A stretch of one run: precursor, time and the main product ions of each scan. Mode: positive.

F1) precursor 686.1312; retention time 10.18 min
# MZ, Int.
686.130, 999
667.799, 127
667.457, 100
668.128, 86
679.465, 65
247.828, 53
81.032, 49
447.295, 47
684.471, 47
99.082, 40

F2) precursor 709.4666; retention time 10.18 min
# MZ, Int.
687.142, 999
686.806, 826
687.477, 681
687.806, 364
365.133, 276
686.129, 208
686.464, 192
688.145, 170
366.138, 96
707.505, 94

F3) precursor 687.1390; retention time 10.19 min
# MZ, Int.
687.140, 999
685.438, 49
685.485, 22
667.790, 17
679.469, 15
667.457, 11
685.148, 11
267.177, 10
668.139, 9
680.462, 9

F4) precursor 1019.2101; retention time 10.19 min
# MZ, Int.
1019.213, 999
1017.690, 359
226.953, 42
1016.722, 33
1016.225, 28
1017.217, 27
1015.212, 23
995.178, 21
1015.705, 18
995.691, 16

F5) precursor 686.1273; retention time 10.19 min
# MZ, Int.
686.127, 999
226.953, 56
684.469, 50
679.453, 45
438.291, 45
447.295, 39
247.833, 39
496.335, 37
561.357, 34
621.421, 34

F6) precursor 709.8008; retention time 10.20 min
# MZ, Int.
687.140, 999
686.807, 720
687.473, 645
687.807, 334
365.135, 186
688.146, 183
686.126, 131
686.460, 101
337.108, 82
707.488, 79

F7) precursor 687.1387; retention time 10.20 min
# MZ, Int.
687.140, 999
685.435, 41
685.481, 15
267.177, 12
667.798, 12
685.155, 10
679.472, 9
87.044, 7
621.421, 7
684.798, 7

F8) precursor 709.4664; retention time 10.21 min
# MZ, Int.
687.142, 999
686.801, 850
687.474, 589
687.807, 280
686.467, 192
365.137, 134
686.122, 112
688.136, 78
705.798, 67
707.471, 60

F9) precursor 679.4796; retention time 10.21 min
# MZ, Int.
677.125, 999
365.139, 840
676.788, 710
677.448, 480
337.105, 431
117.089, 246
226.949, 217
677.791, 212
447.292, 196
247.834, 169

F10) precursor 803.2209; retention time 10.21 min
# MZ, Int.
803.218, 999
226.951, 276
362.932, 79
498.903, 74
158.963, 68
800.559, 64
783.550, 60
801.245, 58
430.908, 50
799.538, 45

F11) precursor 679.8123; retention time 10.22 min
# MZ, Int.
365.138, 999
677.119, 867
677.455, 648
676.787, 638
677.404, 447
337.104, 375
677.794, 323
467.311, 256
267.178, 253
366.137, 219

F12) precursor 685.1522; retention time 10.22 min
# MZ, Int.
679.467, 999
621.426, 804
226.949, 743
685.150, 636
305.868, 627
505.331, 609
273.192, 516
667.454, 507
247.832, 483
157.108, 474

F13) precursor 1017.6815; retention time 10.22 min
# MZ, Int.
1017.686, 999
995.195, 75
994.688, 65
1015.698, 54
1015.211, 49
226.952, 47
995.684, 44
737.509, 39
447.290, 36
158.963, 33

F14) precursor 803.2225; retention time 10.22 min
# MZ, Int.
803.219, 999
226.952, 387
362.926, 127
498.901, 110
801.553, 106
158.964, 100
801.503, 59
784.213, 55
801.224, 53
430.913, 52

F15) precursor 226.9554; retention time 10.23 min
# MZ, Int.
90.977, 999
158.964, 331
159.968, 46
161.025, 18
169.086, 17
108.987, 16
111.115, 14

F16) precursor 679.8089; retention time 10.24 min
# MZ, Int.
365.137, 999
677.128, 959
676.792, 849
677.444, 621
677.412, 576
337.104, 573
267.176, 341
117.092, 340
305.874, 340
438.291, 325

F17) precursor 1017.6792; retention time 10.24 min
# MZ, Int.
1017.685, 999
226.950, 78
1015.216, 76
994.674, 74
995.187, 69
355.284, 66
995.683, 49
505.336, 39
737.498, 38
988.669, 38

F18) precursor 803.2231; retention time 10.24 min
# MZ, Int.
803.222, 999
226.950, 298
430.909, 89
783.537, 77
801.552, 73
136.110, 70
158.964, 67
498.903, 48
801.229, 46
686.793, 37

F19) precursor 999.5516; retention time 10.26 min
# MZ, Int.
337.104, 999
338.108, 195
685.436, 192
686.443, 60
339.112, 27
226.951, 20
687.451, 17
999.558, 14

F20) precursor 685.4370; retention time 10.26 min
# MZ, Int.
685.437, 999
679.469, 6

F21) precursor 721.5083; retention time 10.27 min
# MZ, Int.
685.437, 999
686.443, 106
721.510, 106
663.461, 37
607.390, 24
495.268, 23
439.206, 20
327.079, 19
447.902, 13
226.953, 12

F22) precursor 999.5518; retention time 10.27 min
# MZ, Int.
337.105, 999
685.441, 214
338.109, 178
686.441, 73
339.109, 28
687.439, 20
226.954, 18
999.548, 17
688.445, 11

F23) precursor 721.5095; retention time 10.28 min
# MZ, Int.
685.438, 999
721.509, 145
686.442, 121
663.461, 44
226.954, 44
664.465, 36
607.400, 28
447.900, 22
551.323, 22
439.214, 21

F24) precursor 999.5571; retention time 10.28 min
# MZ, Int.
337.105, 999
338.108, 174
685.437, 173
686.441, 68
226.952, 33
339.109, 30
999.547, 20
687.443, 16
158.964, 12
995.669, 11

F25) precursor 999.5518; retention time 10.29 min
# MZ, Int.
337.105, 999
338.108, 214
685.437, 169
686.437, 73
226.952, 36
687.445, 25
339.109, 24
999.556, 20
995.665, 11

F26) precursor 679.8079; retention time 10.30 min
# MZ, Int.
365.137, 999
677.409, 771
438.289, 703
447.295, 649
663.455, 602
380.244, 562
267.176, 539
117.090, 537
337.104, 537
467.310, 511

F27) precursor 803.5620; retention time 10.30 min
# MZ, Int.
803.560, 999
226.951, 309
158.965, 86
430.914, 56
362.929, 53
498.902, 50
136.112, 48
140.145, 44
801.576, 44
687.485, 40

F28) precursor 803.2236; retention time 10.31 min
# MZ, Int.
803.224, 999
226.952, 143
430.915, 57
362.922, 40
686.799, 39
801.570, 34
566.888, 32
136.111, 32
498.903, 31
687.458, 26

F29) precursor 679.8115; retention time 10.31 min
# MZ, Int.
365.137, 999
247.832, 745
337.106, 675
677.409, 668
438.291, 600
467.309, 500
496.340, 454
438.795, 429
447.296, 397
117.091, 396

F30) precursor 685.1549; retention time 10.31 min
# MZ, Int.
447.293, 999
505.336, 728
685.153, 712
563.379, 681
621.416, 571
496.334, 522
409.272, 480
503.321, 480
679.463, 469
438.288, 417

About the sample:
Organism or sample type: Homo sapiens
Mass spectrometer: maXis
Material: feces
Title: Danone fermentation study
Tags: fecal, fermentation, fermented foods
